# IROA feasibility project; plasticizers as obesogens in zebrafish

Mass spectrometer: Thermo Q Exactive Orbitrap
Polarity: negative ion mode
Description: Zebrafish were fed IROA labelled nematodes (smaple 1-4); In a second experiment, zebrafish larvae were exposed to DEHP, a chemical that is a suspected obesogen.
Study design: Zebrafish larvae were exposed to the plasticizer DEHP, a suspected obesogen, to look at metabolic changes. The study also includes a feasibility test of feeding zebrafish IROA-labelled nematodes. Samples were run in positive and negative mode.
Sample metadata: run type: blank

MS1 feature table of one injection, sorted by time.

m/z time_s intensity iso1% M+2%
183.041 416 1.3e4 - -
253.058 416 6.4e3 - -
174.041 416 6.0e3 - -
115.023 416 5.6e3 - -
101.024 416 8.3e3 - -
160.976 416 6.3e3 - -
161.057 416 5.5e3 - -
178.977 417 1.5e4 - -
88.902 417 9.6e3 - -
155.991 417 2.4e4 - -
149.046 417 8.6e3 - -
169.062 417 5.6e3 - -
129.031 417 4.2e4 - -
130.051 417 8.6e3 - -
156.963 417 6.0e3 - -
129.019 417 5.4e3 - -
168.041 417 2.0e4 - -
197.963 417 6.2e3 - -
127.996 418 8.1e3 - -
96.032 418 8.5e3 - -
239.078 418 5.7e3 - -
151.051 418 8.5e3 - -
128.047 418 6.4e3 - -
272.052 418 8.0e3 - -
154.026 419 8.2e3 - -
142.026 419 7.3e3 - -
536.897 419 6.4e3 - -
110.044 419 5.6e3 - -
194.057 419 1.4e4 - -
149.035 419 6.2e3 - -
93.991 419 5.9e3 - -
228.063 419 6.6e3 - -
265.057 419 6.3e3 - -
158.046 419 5.7e3 - -
246.945 420 8.0e3 - -
195.052 420 7.0e3 - -
84.028 420 2.0e4 - -
117.020 420 1.3e4 - -
254.042 420 6.6e3 - -
196.072 420 6.2e3 - -
166.025 421 7.1e3 - -
170.057 421 1.5e4 - -
199.007 421 1.2e4 - -
147.041 421 7.8e3 - -
159.041 421 1.9e4 - -
217.962 421 1.1e4 - -
251.079 421 5.6e3 - -
112.040 422 7.9e3 - -
308.915 422 7.8e3 - -
88.965 422 3.2e4 - -
89.075 422 2.3e4 - -
123.056 422 1.4e4 - -
91.094 422 7.4e3 - -
99.028 422 5.5e3 - -
167.046 422 9.0e3 - -
124.004 422 8.6e3 - -
185.057 422 8.3e3 - -
130.966 422 7.4e3 - -
126.039 422 7.0e3 - -
167.057 422 6.9e3 - -
261.951 422 6.2e3 - -
187.992 422 5.7e3 - -
134.047 422 5.4e3 - -
89.024 423 2.8e4 - -
178.062 423 9.0e3 - -
184.072 423 8.0e3 - -
82.041 423 7.6e3 - -
164.836 423 6.8e3 - -
145.062 423 6.1e3 - -
192.042 423 5.5e3 - -
127.996 423 8.6e3 - -
96.009 423 3.8e4 - -
110.036 423 3.0e4 - -
143.046 423 2.7e4 - -
128.035 423 2.0e4 - -
112.989 423 2.0e4 - -
78.958 423 1.7e4 - -
146.036 423 9.1e3 - -
90.009 423 1.0e4 - -
159.980 423 6.9e3 - -
174.041 423 5.8e3 - -
127.051 424 4.3e4 - -
150.031 424 1.9e4 - -
177.042 424 6.1e3 - -
108.028 424 5.7e3 - -
97.040 425 4.2e4 - -
209.068 425 7.1e3 - -
89.075 425 2.1e4 - -
91.094 425 7.4e3 - -
90.912 425 6.0e3 - -
88.901 425 1.5e4 - -
156.963 425 5.8e3 - -
198.894 426 8.8e3 - -
124.004 426 8.1e3 - -
96.032 426 8.1e3 - -
231.956 426 5.8e3 - -
181.073 426 6.1e3 - -
119.025 427 2.3e4 - -
124.028 427 1.7e4 - -
129.056 427 8.7e3 - -
135.020 427 1.7e4 - -
90.980 427 9.8e3 - -
148.955 427 5.8e3 - -
101.024 428 8.2e3 - -
114.031 428 5.4e3 - -
104.954 428 2.8e4 - -
82.029 428 2.3e4 - -
91.030 428 1.9e4 - -
135.031 428 8.5e3 - -
267.074 428 6.7e3 - -
132.995 428 6.3e3 - -
94.041 428 6.1e3 - -
108.020 428 4.5e4 - -
124.052 428 3.7e4 - -
139.051 428 1.6e4 - -
118.041 428 1.2e4 - -
147.041 428 7.5e3 - -
151.051 428 7.2e3 - -
169.062 428 6.2e3 - -
155.046 429 2.7e4 - -
89.075 429 9.4e3 - -
144.992 429 8.0e3 - -
136.015 429 7.6e3 - -
101.035 429 1.1e4 - -
112.015 429 1.0e4 - -
157.062 429 8.9e3 - -
120.020 429 1.4e4 - -
237.063 430 8.2e3 - -
94.004 430 6.9e3 - -
205.073 430 6.0e3 - -
261.951 430 6.8e3 - -
199.036 430 5.5e3 - -
221.068 430 8.9e3 - -
193.073 430 8.3e3 - -
104.025 430 7.4e3 - -
232.944 430 6.8e3 - -
225.062 430 6.6e3 - -
180.078 430 5.6e3 - -
95.025 431 3.7e4 - -
164.836 431 7.3e3 - -
104.035 431 6.8e3 - -
136.051 431 4.5e4 - -
126.031 431 2.8e4 - -
89.007 431 1.6e4 - -
93.010 431 6.4e3 - -
201.077 431 5.5e3 - -
164.047 431 2.6e4 - -
162.031 431 8.5e3 - -
160.976 432 6.9e3 - -
160.842 432 2.6e4 - -
205.073 432 6.2e3 - -
171.002 432 5.7e3 - -
164.957 432 3.8e4 - -
162.839 432 2.5e4 - -
130.051 432 9.3e3 - -
162.067 432 8.2e3 - -
198.997 432 6.5e3 - -
362.874 432 5.4e3 - -
153.050 432 5.4e3 - -
88.966 433 2.4e4 - -
200.934 433 6.1e3 - -
219.893 433 1.1e4 - -
160.025 433 7.3e3 - -
79.030 433 5.8e3 - -
146.966 433 5.5e3 - -
108.056 433 5.4e3 - -
105.046 433 5.6e3 - -
100.985 434 7.4e3 - -
160.052 434 6.4e3 - -
118.966 434 7.1e3 - -
191.057 435 1.2e4 - -
197.963 435 7.9e3 - -
84.028 435 1.7e4 - -
92.928 435 9.2e3 - -
144.041 435 7.0e3 - -
119.036 435 6.2e3 - -
166.062 435 2.2e4 - -
85.012 435 8.9e3 - -
80.025 436 9.9e3 - -
302.899 436 6.7e3 - -
168.078 436 5.3e3 - -
97.040 436 4.5e4 - -
144.943 436 6.5e3 - -
145.051 437 3.9e4 7 -
134.036 437 3.3e4 - -
251.079 437 5.7e3 - -
234.912 437 5.4e3 - -
90.981 437 9.9e3 - -
84.020 437 8.5e3 - -
176.046 437 1.1e4 - -
150.067 437 9.4e3 - -
154.062 437 1.4e4 - -
286.933 437 5.6e3 - -
181.025 437 5.4e3 - -
179.058 438 1.5e4 - -
162.067 438 5.9e3 - -
189.984 439 1.3e4 - -
94.925 439 6.0e3 - -
175.062 439 1.2e4 - -
133.041 439 8.8e3 - -
